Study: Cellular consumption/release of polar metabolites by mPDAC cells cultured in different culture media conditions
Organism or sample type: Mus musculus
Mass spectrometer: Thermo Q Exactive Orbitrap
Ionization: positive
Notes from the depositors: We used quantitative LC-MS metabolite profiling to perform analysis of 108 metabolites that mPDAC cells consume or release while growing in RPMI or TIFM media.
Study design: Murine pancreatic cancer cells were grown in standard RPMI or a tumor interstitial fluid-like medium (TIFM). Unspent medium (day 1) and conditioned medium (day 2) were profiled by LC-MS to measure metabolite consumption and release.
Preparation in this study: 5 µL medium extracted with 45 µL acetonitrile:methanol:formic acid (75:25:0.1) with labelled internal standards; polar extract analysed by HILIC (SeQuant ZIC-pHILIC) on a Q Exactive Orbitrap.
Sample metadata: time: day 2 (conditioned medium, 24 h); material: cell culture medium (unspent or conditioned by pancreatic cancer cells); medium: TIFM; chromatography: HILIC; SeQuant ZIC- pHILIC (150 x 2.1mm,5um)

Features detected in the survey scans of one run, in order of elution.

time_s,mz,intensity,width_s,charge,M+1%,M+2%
223,186.124,6.4e4,13,-,-,-
224,170.118,2.3e5,15,-,-,-
224,203.151,1.5e5,12,-,-,-
224,299.082,7.2e4,11,-,-,-
224,144.989,5.5e4,17,-,-,-
224,234.134,3.9e4,18,-,-,-
225,188.129,4.1e5,12,1,10,-
225,142.123,7.9e4,19,-,-,-
225,210.111,5.2e4,12,-,-,-
226,205.065,2.4e5,12,-,-,-
226,253.129,1.1e5,15,-,-,-
228,166.072,9.0e5,12,-,-,-
228,270.156,2.3e5,12,1,17,-
228,146.102,1.5e5,11,-,-,-
228,147.077,6.6e4,24,-,-,-
228,342.172,6.0e4,15,-,-,-
228,147.095,4.5e4,12,-,-,-
228,292.015,3.9e4,58,-,-,-
229,148.043,4.8e5,11,1,5,-
229,103.087,5.8e4,79,-,-,-
229,190.119,5.1e4,16,-,-,-
230,151.053,6.7e4,11,-,-,-
230,212.170,3.9e4,16,-,-,-
231,200.092,1.1e5,13,-,-,-
231,159.509,4.4e4,7,-,-,-
231,173.093,3.7e4,46,-,-,-
232,282.192,1.6e5,24,-,-,-
232,252.110,1.3e5,15,-,-,-
232,187.112,7.1e4,15,-,-,-
232,188.092,4.4e4,27,-,-,-
232,185.072,4.0e4,18,-,-,-
234,207.107,1.0e5,18,-,-,-
234,190.072,5.9e4,15,-,-,-
234,224.134,4.0e4,13,-,-,-
234,500.273,3.8e4,12,-,-,-
235,134.082,2.2e5,13,-,-,-
236,180.124,1.1e5,17,-,-,-
236,133.107,1.0e5,11,-,-,-
236,159.087,6.3e4,11,-,-,-
236,284.198,3.9e4,59,-,-,-
236,325.228,3.9e4,35,-,-,-
236,106.046,3.7e4,24,-,-,-
237,244.168,9.8e4,15,-,-,-
237,239.150,5.2e4,29,-,-,-
239,129.139,4.7e4,41,-,-,-
239,423.999,4.3e4,12,-,-,-
240,116.071,6.9e4,42,-,-,-
240,380.088,4.3e4,11,-,-,-
242,160.097,2.4e5,23,-,-,-
242,245.069,9.0e4,15,-,-,-
242,147.086,5.8e4,12,-,-,-
242,154.087,4.0e4,58,-,-,-
243,215.049,7.9e4,13,-,-,-
243,233.093,5.5e4,15,-,-,-
243,164.102,3.8e4,30,-,-,-
245,74.097,8.8e5,230,-,-,-
245,290.117,1.9e5,16,-,-,-
245,132.102,1.4e5,19,-,-,-
245,247.075,9.8e4,15,-,-,-
245,194.104,6.9e4,17,-,-,-
246,152.071,2.4e5,13,1,9,-
246,134.060,4.3e4,15,-,-,-
247,236.059,5.0e4,16,-,-,-
248,121.040,1.4e5,13,-,-,-
248,119.072,1.2e5,24,-,-,-
248,137.046,1.2e5,18,-,-,-
248,221.142,6.0e4,32,-,-,-
249,128.082,7.5e4,13,-,-,-
249,192.135,7.2e4,13,-,-,-
249,195.077,4.5e4,16,-,-,-
249,318.196,3.7e4,17,-,-,-
251,163.090,8.7e4,21,-,-,-
251,237.124,3.7e4,38,-,-,-
252,205.091,6.1e4,17,-,-,-
252,258.147,4.2e4,19,-,-,-
253,158.082,8.2e4,80,-,-,-
254,232.155,8.8e5,17,1,14,-
254,298.129,2.9e5,17,1,19,-
254,192.099,6.0e4,15,-,-,-
256,165.105,1.5e5,15,-,-,-
256,168.066,6.6e4,16,-,-,-
256,240.171,6.1e4,84,-,-,-
256,280.119,5.6e4,18,-,-,-
256,250.179,4.2e4,78,-,-,-
257,176.093,1.0e5,19,-,-,-
257,148.118,9.0e4,87,-,-,-
257,405.200,7.5e4,81,-,-,-
257,131.082,5.0e4,29,-,-,-
257,191.104,4.6e4,18,-,-,-
257,360.325,4.5e4,34,-,-,-
257,217.098,4.1e4,15,-,-,-
257,316.189,4.0e4,62,-,-,-
258,124.040,1.1e5,15,-,-,-
258,245.125,8.7e4,16,-,-,-
258,353.267,7.8e4,56,-,-,-
258,170.129,4.5e4,86,-,-,-
258,210.113,4.3e4,69,-,-,-
258,225.085,3.8e4,12,-,-,-
259,342.203,1.1e5,69,-,-,-
259,216.160,7.6e4,24,-,-,-
259,195.116,6.7e4,12,-,-,-
259,240.192,6.4e4,33,-,-,-
259,198.026,5.4e4,15,-,-,-
259,312.131,5.1e4,13,-,-,-
259,226.149,3.8e4,10,-,-,-
260,113.035,2.6e5,12,-,-,-
260,219.080,2.4e5,16,-,-,-
260,156.999,1.2e5,12,-,-,-
260,275.104,9.4e4,8,-,-,-
260,136.043,9.3e4,49,-,-,-
260,315.159,7.9e4,11,-,-,-
260,214.100,7.6e4,21,-,-,-
260,212.106,7.2e4,17,-,-,-
260,195.089,7.1e4,17,-,-,-
260,225.124,6.0e4,78,-,-,-
260,178.054,5.8e4,27,-,-,-
260,74.060,4.6e4,50,-,-,-
260,135.017,4.2e4,8,-,-,-
260,260.129,3.8e4,23,-,-,-
262,261.122,6.5e5,30,1,13,-
262,209.103,4.7e5,15,1,9,-
262,216.067,8.1e4,11,-,-,-
262,212.085,8.0e4,17,-,-,-
262,247.124,6.2e4,15,-,-,-
262,147.081,5.9e4,76,-,-,-
262,250.052,5.6e4,13,-,-,-
262,137.083,4.5e4,18,-,-,-
263,226.129,5.2e5,15,1,10,-
263,302.148,1.2e5,43,-,-,-
263,77.070,9.8e4,12,-,-,-
263,154.062,5.6e4,16,-,-,-
263,212.088,5.3e4,18,-,-,-
264,156.088,1.4e5,15,-,-,-
264,231.085,7.9e4,15,-,-,-
264,319.052,7.7e4,11,-,-,-
264,189.124,7.4e4,50,-,-,-
264,160.043,6.9e4,16,-,-,-
264,191.165,5.5e4,85,-,-,-
264,200.092,4.9e4,11,-,-,-
264,215.095,4.6e4,26,-,-,-
264,362.291,4.3e4,12,-,-,-
264,200.104,4.1e4,16,-,-,-
264,106.046,3.8e4,46,-,-,-
265,207.025,1.5e5,17,-,-,-
265,390.322,5.5e4,69,-,-,-
265,495.936,3.9e4,38,-,-,-
265,413.267,3.9e4,75,-,-,-
266,219.135,1.8e5,16,-,-,-
266,128.071,4.5e4,57,-,-,-
266,276.145,4.1e4,74,-,-,-
268,387.097,2.2e5,18,-,-,-
268,206.082,2.1e5,15,-,-,-
268,237.137,8.7e4,16,-,-,-
268,205.074,7.1e4,17,-,-,-
268,159.509,4.9e4,53,-,-,-
268,201.113,4.8e4,56,-,-,-
269,283.140,1.5e5,16,-,-,-
269,494.212,6.8e4,13,-,-,-
269,283.166,6.2e4,44,-,-,-
269,238.156,3.8e4,40,-,-,-
270,278.138,4.7e5,17,-,-,-
270,232.130,5.4e4,19,-,-,-
270,198.135,4.7e4,24,-,-,-
270,183.078,4.3e4,61,-,-,-
271,181.109,6.5e5,15,-,-,-
271,282.127,5.8e5,17,-,-,-
271,130.066,9.6e4,16,-,-,-
271,281.202,8.8e4,18,-,-,-
271,323.176,8.4e4,17,-,-,-
271,70.780,7.1e4,15,-,-,-
271,168.150,6.9e4,74,-,-,-
271,163.098,6.9e4,15,-,-,-
271,281.123,5.7e4,15,-,-,-
271,145.067,5.2e4,16,-,-,-
271,145.061,4.5e4,19,-,-,-
271,465.075,4.1e4,13,-,-,-
273,268.105,1.5e5,17,-,-,-
273,328.131,1.3e5,16,-,-,-
273,177.124,9.1e4,17,-,-,-
273,203.103,7.0e4,16,-,-,-
273,138.067,4.1e4,74,-,-,-
274,174.113,1.1e5,16,-,-,-
274,246.134,9.2e4,30,-,-,-
274,378.072,6.5e4,17,-,-,-
274,386.102,6.5e4,13,-,-,-
274,200.129,5.9e4,57,-,-,-
274,326.197,4.5e4,80,-,-,-
275,180.102,7.8e4,23,-,-,-
275,183.116,7.0e4,22,-,-,-
275,283.103,5.5e4,17,-,-,-
275,281.116,5.5e4,18,-,-,-
275,188.092,4.4e4,21,-,-,-
275,268.151,4.3e4,21,-,-,-
276,402.127,6.1e4,22,-,-,-
276,167.093,5.5e4,23,-,-,-
279,264.145,3.4e5,28,1,13,-
279,229.098,5.3e4,17,-,-,-
280,178.108,1.4e5,19,-,-,-
280,156.102,5.1e4,27,-,-,-
280,112.051,3.9e4,19,-,-,-
